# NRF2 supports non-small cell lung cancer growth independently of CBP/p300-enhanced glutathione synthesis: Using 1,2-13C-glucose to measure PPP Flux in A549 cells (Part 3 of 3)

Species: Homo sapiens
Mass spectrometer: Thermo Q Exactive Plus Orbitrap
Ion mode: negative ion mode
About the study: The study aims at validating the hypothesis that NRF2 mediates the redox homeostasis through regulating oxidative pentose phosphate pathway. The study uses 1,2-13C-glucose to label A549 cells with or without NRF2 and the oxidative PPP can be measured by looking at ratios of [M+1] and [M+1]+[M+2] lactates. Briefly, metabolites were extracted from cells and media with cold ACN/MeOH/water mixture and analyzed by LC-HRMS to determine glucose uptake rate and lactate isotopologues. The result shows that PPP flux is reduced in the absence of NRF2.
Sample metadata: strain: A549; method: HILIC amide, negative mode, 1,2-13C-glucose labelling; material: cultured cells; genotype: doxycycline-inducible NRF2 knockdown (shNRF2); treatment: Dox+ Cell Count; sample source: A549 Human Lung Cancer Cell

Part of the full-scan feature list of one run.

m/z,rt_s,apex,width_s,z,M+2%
117.927,111,1.4e6,2,-,-
136.891,111,6.8e5,4,-,-
134.894,112,2.0e6,2,-,-
229.144,112,4.3e5,3,1,-
176.038,112,3.3e5,16,-,-
116.933,112,2.5e6,18,-,-
194.905,112,2.5e6,7,-,-
401.078,112,6.7e5,12,-,-
99.008,112,4.8e5,5,-,-
195.905,112,4.3e5,6,-,-
207.988,112,4.0e5,11,-,-
249.101,112,3.4e5,6,-,-
236.953,113,5.4e5,4,-,-
61.987,113,5.0e6,13,-,-
73.028,113,8.0e5,71,-,-
238.913,113,5.7e5,6,-,-
158.938,114,7.5e5,18,-,-
134.046,115,1.4e6,4,-,-
125.899,115,4.5e5,4,-,-
158.911,115,1.4e6,44,-,-
112.954,116,3.8e5,23,-,-
79.956,116,4.8e5,8,-,-
141.016,116,4.5e6,4,-,-
457.165,117,2.0e6,8,1,-
233.103,117,4.3e6,3,1,-
481.223,117,6.9e5,8,-,-
277.110,117,3.6e5,4,-,-
114.935,117,5.2e6,9,-,-
159.938,117,1.5e6,12,-,-
339.229,117,6.4e5,7,1,-
441.201,117,5.7e5,8,1,-
109.040,117,4.9e5,33,-,-
439.243,117,3.8e5,6,1,-
625.357,117,3.5e5,10,-,-
147.946,117,3.4e5,6,-,-
161.935,118,7.4e5,12,-,-
125.899,118,5.5e5,5,-,-
135.970,118,8.8e5,38,-,-
470.248,118,7.3e5,8,-,-
624.354,118,8.7e5,11,-,-
112.954,118,5.1e5,8,-,-
121.028,119,5.1e5,6,-,-
359.246,119,1.6e6,7,-,-
165.018,119,8.2e5,5,-,-
195.078,120,4.2e5,6,-,-
166.017,120,6.2e5,4,-,-
125.899,120,5.5e5,3,-,-
137.035,120,3.3e6,2,1,-
591.362,120,4.0e5,10,-,-
93.045,121,7.1e5,4,-,-
137.035,121,3.1e6,3,-,-
105.016,121,5.3e5,8,-,-
142.924,121,3.4e5,11,-,-
189.076,122,3.8e5,3,-,-
141.016,122,4.9e6,2,-,-
160.911,122,1.4e6,42,-,-
135.970,123,8.1e5,1,-,-
147.976,123,3.3e5,2,-,-
123.901,123,2.9e6,2,-,-
65.013,123,2.0e6,13,-,-
117.055,123,1.5e6,6,-,-
92.927,123,1.9e6,1,-,-
125.096,123,1.3e6,2,-,-
174.963,123,4.5e5,2,-,-
94.924,124,2.6e6,1,-,-
125.899,124,1.4e6,3,1,-
132.867,124,1.5e6,1,-,-
123.901,124,3.3e6,1,-,-
564.342,124,1.8e6,2,1,37
135.970,124,8.0e5,4,-,-
401.078,124,6.1e5,6,-,-
260.144,124,5.1e5,2,-,-
122.975,125,2.1e6,5,-,-
212.950,125,4.5e5,3,-,-
268.117,125,9.2e5,3,-,-
198.953,125,5.2e5,3,-,-
180.992,125,3.4e5,17,-,-
194.905,125,1.8e6,2,-,-
152.939,125,1.8e6,4,-,-
268.801,125,4.8e5,2,-,-
373.234,125,1.1e6,2,1,-
244.072,125,7.8e5,3,-,-
277.140,125,5.7e5,3,-,-
248.847,125,3.5e5,7,-,-
142.123,126,1.6e6,3,1,-
154.936,126,7.3e5,4,-,-
339.229,126,7.2e5,6,1,-
187.110,126,2.1e6,3,-,-
169.833,126,1.5e6,24,-,-
128.009,126,8.0e5,3,-,-
168.102,126,7.4e5,4,-,-
294.032,126,5.1e5,8,-,-
132.867,127,3.8e6,2,-,-
346.872,127,3.3e6,25,-,-
348.870,127,2.6e6,22,-,-
444.770,127,3.9e5,2,-,-
79.956,127,6.3e5,21,-,-
350.867,127,4.6e5,20,-,-
155.865,127,4.2e5,22,-,-
114.935,127,1.7e6,7,-,-
167.836,127,1.2e6,24,-,-
171.831,127,7.0e5,21,-,-
286.039,127,5.4e5,4,-,-
153.868,127,4.8e5,27,-,-
137.891,127,6.5e5,44,-,-
128.009,127,4.6e5,2,-,-
125.899,128,1.5e6,6,-,-
178.050,128,7.0e5,10,-,-
201.026,128,5.2e5,3,-,-
258.135,128,1.7e6,3,1,-
123.901,128,3.8e6,6,-,-
115.014,128,5.1e5,4,-,-
127.896,128,6.3e5,11,-,-
132.899,129,9.6e5,32,-,-
158.020,129,4.7e5,3,-,-
249.100,129,3.5e5,7,-,-
123.901,129,3.8e6,4,-,-
135.894,129,2.1e6,7,-,-
134.046,129,1.9e6,18,1,-
122.975,129,1.8e6,6,-,-
158.938,129,1.6e6,38,-,-
96.921,129,1.4e6,6,-,-
699.492,130,6.2e5,3,1,-
207.029,130,3.7e5,3,-,-
242.140,130,3.6e5,6,-,-
215.128,130,6.3e5,3,1,-
329.208,130,3.4e5,3,-,-
224.068,131,4.3e5,8,-,-
117.928,131,3.4e5,9,-,-
384.251,131,2.7e6,3,1,4
258.055,131,1.9e6,8,-,-
216.124,131,5.2e5,3,-,-
145.024,132,3.5e5,6,-,-
96.921,132,1.5e6,3,-,-
159.938,132,8.3e5,10,-,-
116.927,132,2.0e6,3,-,-
273.128,132,1.9e6,3,1,5
134.896,132,4.4e5,2,-,-
125.899,132,1.2e6,6,-,-
178.843,132,7.0e5,25,-,-
249.098,133,3.4e5,3,-,-
123.901,133,3.0e6,4,-,-
60.016,134,3.3e5,3,-,-
135.894,136,2.0e6,55,1,-
248.985,136,6.0e5,100,-,-
248.846,136,3.5e5,10,-,-
379.201,137,3.7e6,3,-,-
122.975,137,1.5e6,1,-,-
381.198,137,1.3e6,3,1,-
207.029,137,1.3e6,3,1,-
325.213,137,1.1e6,4,1,-
258.135,137,7.3e5,3,1,-
439.212,137,5.2e5,4,1,-
112.050,137,1.2e6,2,-,-
281.036,137,4.0e5,7,-,-
61.987,138,1.9e6,3,-,-
380.204,138,7.3e5,3,-,-
163.039,138,4.4e5,3,-,-
123.901,138,2.6e6,7,-,-
514.350,138,1.9e6,4,1,6
122.975,138,1.6e6,3,-,-
82.953,138,8.3e5,53,-,-
95.951,138,7.2e5,24,-,-
176.843,138,8.6e5,27,-,-
250.072,138,8.1e5,7,1,36
245.034,138,1.6e6,9,1,31
249.977,138,1.6e6,174,-,-
279.039,138,1.2e6,7,-,-
280.042,138,5.1e5,7,-,-
96.921,139,1.6e6,5,-,-
134.046,139,1.4e6,12,-,-
303.013,139,1.1e6,54,1,-
125.899,139,9.6e5,3,-,-
248.963,139,5.2e5,8,-,-
249.101,139,3.7e5,5,-,-
134.864,139,3.5e6,60,-,-
135.970,139,9.2e5,33,-,-
168.066,139,4.3e5,8,-,-
136.862,139,1.4e6,59,-,-
711.492,139,5.6e5,2,1,-
266.998,139,4.3e5,12,-,-
132.867,139,5.3e6,64,-,-
96.921,139,1.7e6,1,-,-
258.055,139,1.3e6,9,-,-
187.060,139,5.2e5,23,-,-
164.983,139,3.4e5,21,-,-
148.027,140,1.2e6,6,-,-
180.840,140,5.3e5,22,-,-
176.961,140,5.0e5,18,-,-
84.950,140,3.4e5,23,-,-
150.024,140,4.3e5,6,-,-
178.839,140,4.2e5,20,-,-
275.036,140,4.0e5,53,-,-
213.017,140,4.0e5,7,-,-
277.942,140,3.8e5,18,-,-
112.050,140,2.5e6,6,1,-
61.987,140,1.9e6,3,-,-
125.899,140,8.8e5,1,-,-
305.010,140,4.7e5,48,-,-
275.982,140,4.2e5,21,-,-
